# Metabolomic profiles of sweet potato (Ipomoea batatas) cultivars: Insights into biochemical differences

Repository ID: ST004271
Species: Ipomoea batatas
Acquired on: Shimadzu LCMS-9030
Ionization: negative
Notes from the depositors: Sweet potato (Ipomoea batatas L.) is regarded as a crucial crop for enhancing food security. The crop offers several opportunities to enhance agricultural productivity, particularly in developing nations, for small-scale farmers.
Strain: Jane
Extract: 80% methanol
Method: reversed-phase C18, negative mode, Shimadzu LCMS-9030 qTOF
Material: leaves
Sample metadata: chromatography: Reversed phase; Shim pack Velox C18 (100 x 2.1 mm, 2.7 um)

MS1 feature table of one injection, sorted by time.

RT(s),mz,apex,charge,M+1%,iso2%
188,707.555,1.7e3,2,91,-
188,353.788,2.4e3,-,-,-
188,353.366,2.2e3,-,-,-
188,707.430,1.4e3,-,-,-
188,353.510,3.6e3,-,-,-
188,709.025,3.2e3,3,89,-
188,353.663,1.9e3,-,-,-
188,354.747,1.6e3,-,-,-
188,709.560,1.4e3,-,-,-
188,355.230,1.4e3,3,73,-
188,744.631,1.3e3,-,-,-
188,354.634,1.1e3,-,-,-
189,710.137,1.6e3,-,-,-
189,353.390,3.1e3,-,-,-
189,354.302,2.6e3,-,-,-
189,708.428,2.5e3,-,-,-
189,707.939,2.2e3,-,-,-
189,353.415,1.9e3,-,-,-
189,708.552,2.9e3,-,-,-
189,354.326,2.2e3,-,-,-
189,709.588,1.9e3,-,-,-
189,710.808,1.1e3,-,-,-
189,356.098,3.3e3,-,-,-
189,354.411,1.9e3,-,-,-
189,710.060,1.3e3,-,-,-
189,453.059,1.2e3,-,-,-
190,353.458,2.5e3,-,-,-
190,353.539,2.2e3,-,-,-
190,353.855,2.0e3,-,-,-
190,354.813,1.4e3,-,-,-
190,352.077,1.3e3,-,-,-
190,708.489,2.5e3,-,-,-
190,707.710,2.3e3,-,-,-
190,708.736,1.6e3,-,-,-
190,353.881,1.4e3,-,-,-
190,708.992,3.6e3,3,98,-
190,710.312,1.4e3,3,75,-
190,193.060,1.2e3,-,-,-
190,709.493,2.4e3,2,64,-
190,708.113,2.1e3,2,92,-
190,354.484,1.6e3,-,-,-
190,711.195,3.0e3,-,-,-
190,710.118,2.3e3,-,-,-
190,354.433,2.1e3,3,48,-
190,707.647,1.9e3,-,-,-
190,709.957,1.4e3,-,-,-
190,710.030,1.4e3,-,-,-
191,353.363,4.1e3,-,-,-
191,709.337,3.4e3,2,45,-
191,353.485,3.1e3,-,-,-
191,707.843,3.0e3,-,-,-
191,353.553,2.8e3,-,-,-
191,354.345,2.3e3,-,-,-
191,708.583,1.9e3,-,-,-
191,709.739,1.1e3,-,-,-
191,353.621,3.2e3,-,-,-
191,708.769,2.9e3,-,-,-
191,353.923,2.3e3,-,-,-
191,354.540,1.4e3,-,-,-
191,921.679,1.2e3,2,129,-
191,707.745,2.9e3,3,90,-
191,709.626,1.8e3,-,-,-
191,708.866,3.1e3,-,-,-
191,707.779,3.0e3,-,-,-
191,707.528,2.8e3,2,103,-
191,709.121,2.7e3,3,72,-
191,708.678,1.8e3,-,-,-
191,708.644,1.7e3,-,-,-
192,708.959,3.9e3,-,-,-
192,707.421,3.1e3,-,-,-
192,353.700,2.8e3,3,56,-
192,707.669,2.1e3,-,-,-
192,709.408,2.1e3,2,71,-
192,353.990,1.8e3,-,-,-
192,353.832,2.5e3,-,-,-
192,353.679,2.0e3,-,-,-
192,354.660,1.4e3,-,-,-
192,354.840,1.2e3,-,-,-
192,708.394,4.3e3,-,-,-
192,353.331,3.1e3,-,-,-
192,443.084,2.1e3,-,-,-
192,709.532,1.8e3,-,-,-
192,709.776,1.6e3,1,58,26
192,353.577,3.4e3,-,-,-
192,707.808,3.4e3,-,-,-
192,708.834,2.8e3,-,-,-
192,708.048,2.7e3,-,-,-
192,354.366,2.2e3,-,-,-
192,452.063,3.3e3,-,-,-
192,728.176,3.3e3,-,-,-
192,353.526,3.1e3,-,-,-
192,353.765,2.4e3,-,-,-
192,354.232,2.4e3,-,-,-
192,354.514,2.2e3,-,-,-
192,710.088,2.1e3,2,44,-
192,709.663,1.4e3,-,-,-
193,708.935,3.0e3,-,-,-
193,710.129,1.7e3,-,-,-
193,730.324,1.5e3,-,-,-
193,556.592,1.1e3,-,-,-
193,709.699,1.1e3,-,-,-
193,353.596,3.4e3,-,-,-
193,354.255,1.7e3,-,-,-
193,707.876,3.4e3,-,-,-
193,708.459,3.2e3,-,-,-
193,708.903,3.0e3,-,-,-
193,729.325,2.6e3,-,-,-
193,708.804,2.5e3,1,36,-
193,354.458,1.9e3,-,-,-
193,707.470,1.5e3,-,-,-
193,715.170,1.3e3,-,-,-
193,325.093,1.2e3,-,-,-
194,707.992,3.0e3,3,186,-
194,706.173,2.8e3,-,-,-
194,354.390,2.0e3,3,81,-
194,721.163,1.9e3,-,-,-
194,707.581,1.6e3,-,-,-
194,355.205,1.6e3,3,52,-
194,710.368,1.1e3,-,-,-
194,353.365,2.1e3,-,-,-
194,353.526,1.9e3,-,-,-
194,707.110,1.3e3,-,-,-
195,353.722,2.2e3,-,-,-
195,729.305,1.9e3,1,41,-
195,709.304,1.4e3,-,-,-
195,710.330,1.4e3,-,-,-
195,353.288,1.4e3,-,-,-
195,707.085,1.3e3,-,-,-
195,191.136,1.8e3,-,-,-
196,351.073,3.1e3,-,-,-
196,708.309,2.9e3,-,-,-
196,353.305,2.0e3,-,-,-
196,749.156,2.1e3,-,-,-
196,354.057,1.6e3,-,-,-
196,707.959,3.4e3,-,-,-
196,746.144,1.5e3,-,-,-
197,707.630,1.6e3,-,-,-
197,453.012,1.4e3,-,-,-
197,708.406,1.8e3,-,-,-
197,708.376,2.5e3,-,-,-
197,353.363,1.7e3,-,-,-
197,354.054,1.5e3,-,-,-
198,707.514,1.6e3,2,97,-
198,452.005,1.5e3,-,-,-
198,465.078,1.4e3,-,-,-
198,353.416,1.4e3,-,-,-
198,708.536,1.2e3,-,-,-
198,391.045,1.1e3,-,-,-
198,722.203,1.1e3,-,-,-
198,708.065,1.1e3,-,-,-
198,467.160,3.6e3,1,26,-
198,907.290,1.2e3,-,-,-
198,422.079,2.2e3,-,-,-
198,353.950,1.1e3,-,-,-
199,708.322,2.7e3,-,-,-
199,707.921,1.7e3,-,-,-
199,708.549,1.2e3,2,91,-
199,403.161,1.3e3,-,-,-
199,721.199,2.7e3,-,-,-
199,437.043,1.2e3,-,-,-
200,411.047,2.1e3,-,-,-
200,728.156,1.7e3,-,-,-
200,708.333,2.4e3,-,-,-
200,794.189,1.4e3,-,-,-
200,816.170,2.0e3,-,-,-
201,353.221,3.7e3,-,-,-
201,440.199,1.3e3,-,-,-
201,611.163,2.5e3,1,34,-
201,537.061,1.5e3,-,-,-
201,462.073,1.3e3,-,-,-
201,440.234,1.1e3,-,-,-
201,793.185,3.7e3,-,-,-
201,532.118,2.5e3,-,-,-
201,880.188,2.0e3,-,-,-
201,443.058,1.6e3,-,-,-
201,353.016,1.2e3,-,-,-
202,461.071,4.0e3,-,-,-
202,879.186,3.9e3,-,-,-
202,753.193,1.2e3,-,-,-
202,492.152,2.6e3,-,-,-
202,417.081,2.3e3,1,38,-
202,499.110,1.8e3,-,-,-
202,901.167,1.1e3,-,-,-
203,755.205,1.2e3,-,-,-
203,411.128,2.2e3,-,-,-
203,293.124,1.3e3,-,-,-
203,449.084,1.1e3,-,-,-
204,439.196,1.4e3,-,-,-
204,413.167,3.6e3,1,22,-
204,398.109,2.2e3,-,-,-
204,819.272,2.1e3,1,37,-
204,511.146,1.9e3,-,-,-
204,545.151,1.8e3,-,-,-
204,537.199,1.7e3,-,-,-
204,604.168,1.3e3,-,-,-
204,511.180,2.8e3,1,28,-
204,416.168,1.1e3,-,-,-
204,509.131,1.3e3,-,-,-
204,797.289,1.3e3,1,46,-
205,695.184,2.2e3,-,-,-
205,478.157,2.1e3,1,39,-
205,813.248,1.9e3,-,-,-
205,521.103,1.2e3,-,-,-
206,385.114,3.9e3,1,21,35
206,439.227,2.0e3,-,-,-
206,337.093,1.1e3,-,-,-
206,357.119,1.7e3,-,-,-
206,515.139,2.6e3,1,33,-
206,473.130,1.9e3,-,-,-
206,501.135,1.5e3,-,-,-
206,409.077,1.5e3,-,-,-
206,346.115,1.2e3,-,-,-
206,351.130,1.8e3,-,-,-
206,546.139,1.4e3,-,-,-
206,281.070,1.2e3,-,-,-
207,505.156,1.5e3,-,-,-
207,737.195,4.0e3,1,40,24
207,379.055,2.6e3,-,-,-
207,485.131,1.7e3,-,-,-
207,233.067,1.2e3,-,-,-
207,439.213,3.9e3,-,-,-
207,315.110,1.4e3,-,-,-
207,207.051,1.4e3,-,-,-
207,353.210,2.4e3,-,-,-
207,683.163,1.5e3,-,-,-
207,817.158,1.1e3,-,-,-
208,439.196,1.2e3,-,-,-
208,465.017,4.5e3,1,24,19
208,439.226,1.5e3,-,-,-
208,423.093,3.2e3,1,23,-
208,501.132,2.3e3,1,27,37
208,297.062,1.3e3,-,-,-
208,545.047,1.3e3,-,-,-
208,595.130,2.3e3,-,-,-
208,455.120,1.8e3,-,-,-
209,429.141,2.8e3,-,-,-
209,370.087,2.7e3,-,-,-
209,371.098,4.2e3,1,20,-
209,549.125,1.4e3,-,-,-
209,467.125,2.7e3,1,29,-
209,544.049,2.5e3,-,-,-
209,531.241,1.3e3,-,-,-
209,515.121,4.2e3,1,35,-
209,553.097,4.1e3,-,-,-
209,327.052,1.3e3,-,-,-
209,519.115,1.2e3,-,-,-
209,347.135,1.9e3,-,-,-
209,910.185,1.1e3,-,-,-
210,555.111,1.7e3,-,-,-
210,745.166,1.6e3,-,-,-
210,727.154,1.3e3,-,-,-
210,353.296,1.2e3,-,-,-
210,457.136,2.4e3,1,27,-
210,353.402,1.2e3,-,-,-
210,442.165,1.2e3,-,-,-
210,353.416,1.4e3,-,-,-
210,532.265,1.2e3,-,-,-
211,909.186,2.4e3,-,-,-
211,428.074,1.3e3,-,-,-
211,596.172,4.2e3,1,32,-
211,659.166,3.0e3,1,45,-
211,681.150,2.6e3,1,34,-
211,733.160,1.7e3,-,-,-
211,731.169,2.6e3,-,-,-
211,353.696,1.7e3,-,-,-
211,354.302,1.4e3,3,58,-
211,354.366,1.3e3,-,-,-
212,675.089,3.5e3,1,33,-
212,907.193,2.8e3,1,56,69
212,353.388,1.4e3,-,-,-
212,531.225,1.4e3,-,-,-
212,451.062,3.9e3,-,-,-
212,354.208,2.1e3,3,41,-
212,353.485,1.8e3,-,-,-
212,760.096,1.8e3,1,75,-
212,873.212,1.5e3,1,46,-
212,354.513,1.3e3,-,-,-
212,901.209,1.2e3,-,-,-
212,353.600,2.1e3,-,-,-
212,353.725,1.6e3,-,-,-
212,353.678,1.4e3,-,-,-
212,487.242,1.3e3,-,-,-
212,357.083,1.3e3,-,-,-
212,353.897,1.2e3,-,-,-
212,461.166,2.4e3,1,27,-
212,708.349,2.1e3,-,-,-
212,745.140,1.8e3,-,-,-
212,353.788,1.4e3,-,-,-
212,354.433,1.3e3,-,-,-
212,354.326,1.2e3,3,71,-
212,354.255,1.1e3,-,-,-
212,710.193,3.0e3,-,-,-
212,354.232,1.7e3,3,49,-
212,353.364,1.5e3,2,44,-
212,353.944,1.2e3,3,106,-
212,354.345,1.2e3,-,-,-
212,354.054,1.1e3,3,103,-
213,192.060,2.6e3,-,-,-
213,715.170,1.9e3,1,47,-
213,751.149,1.4e3,-,-,-
213,354.411,1.3e3,3,72,-
213,784.152,4.4e3,1,45,-
213,733.144,2.4e3,1,54,-
213,356.099,2.3e3,-,-,-
213,505.158,1.8e3,-,-,-
213,387.129,1.7e3,-,-,-
213,709.149,1.5e3,-,-,-
213,353.622,1.1e3,-,-,-
213,515.132,4.2e3,-,-,-
213,659.203,4.0e3,1,36,-
213,731.166,1.7e3,-,-,-
213,734.143,1.2e3,-,-,-
213,505.100,2.2e3,1,32,-
214,599.202,3.4e3,1,30,-
214,548.114,2.4e3,-,-,-
214,275.114,1.4e3,-,-,-
214,353.922,1.3e3,-,-,-
214,382.115,3.1e3,-,-,-
214,385.114,2.5e3,-,-,-
214,715.133,1.7e3,-,-,-
214,673.182,1.7e3,1,56,-
214,676.147,1.3e3,-,-,-
214,335.077,2.4e3,1,26,-
214,353.515,1.5e3,-,-,-
214,743.181,1.2e3,-,-,-
214,665.144,1.2e3,-,-,-
214,353.222,3.9e3,-,-,-
214,647.182,2.3e3,-,-,-
214,345.119,1.5e3,-,-,-
214,738.170,1.3e3,-,-,-
214,839.206,3.3e3,-,-,-
214,663.176,2.6e3,-,-,-
214,269.082,2.0e3,-,-,-
214,336.109,1.8e3,-,-,-
214,631.134,1.8e3,1,59,-
214,404.150,1.6e3,-,-,-
214,443.157,1.4e3,-,-,-
214,531.838,1.4e3,-,-,-
215,650.152,3.2e3,1,52,23
215,533.228,1.7e3,-,-,-
215,406.166,4.0e3,1,28,-
215,889.186,3.1e3,-,-,-
215,531.356,1.9e3,-,-,-
215,866.203,1.6e3,-,-,-
215,797.160,1.4e3,-,-,-
215,549.121,1.4e3,-,-,-
215,267.067,1.2e3,-,-,-
215,653.170,1.2e3,-,-,-
215,837.372,1.1e3,-,-,-
215,887.222,3.9e3,1,37,-
215,389.179,1.6e3,-,-,-
215,529.109,1.3e3,-,-,-
215,564.144,1.2e3,-,-,-
216,319.086,3.4e3,1,21,-
216,423.131,2.2e3,-,-,-
216,826.217,2.2e3,-,-,-
216,393.039,1.7e3,-,-,-
216,509.131,1.5e3,-,-,-
216,623.130,1.1e3,-,-,-
216,531.255,3.6e3,-,-,-
216,437.146,3.5e3,-,-,-
216,274.072,2.7e3,-,-,-
216,891.197,1.8e3,1,52,-
216,373.129,1.4e3,-,-,-
216,314.075,1.4e3,-,-,-
216,531.393,1.3e3,-,-,-
216,675.196,1.2e3,-,-,-
216,971.212,3.5e3,1,51,40
216,434.104,3.1e3,-,-,-
216,391.140,2.6e3,-,-,-
216,275.060,1.6e3,-,-,-
216,577.121,1.3e3,-,-,-
216,531.007,1.3e3,-,-,-
216,521.131,4.5e3,1,36,-
216,433.209,2.9e3,1,28,-
216,659.094,1.9e3,-,-,-
217,353.201,3.4e3,-,-,-
217,305.107,3.2e3,1,20,-
217,679.172,2.7e3,-,-,-
217,807.183,2.5e3,1,52,-
217,567.092,2.3e3,1,33,49
217,890.188,1.9e3,-,-,-
217,425.168,1.7e3,-,-,-
217,827.220,1.6e3,-,-,-
217,665.181,1.6e3,-,-,-
217,475.145,1.2e3,-,-,-
217,339.051,3.7e3,1,24,-
217,295.082,1.8e3,-,-,-
217,345.099,1.4e3,-,-,-
217,389.088,2.5e3,1,35,-
217,435.094,2.4e3,1,26,-
217,806.134,2.1e3,1,53,-
217,623.170,1.7e3,-,-,-
217,532.604,1.6e3,1,55,-
217,554.101,1.4e3,-,-,-
217,825.210,3.0e3,-,-,-
217,703.153,2.3e3,1,50,-
217,531.622,1.9e3,-,-,-
217,471.116,1.4e3,-,-,-
217,633.140,1.3e3,-,-,-
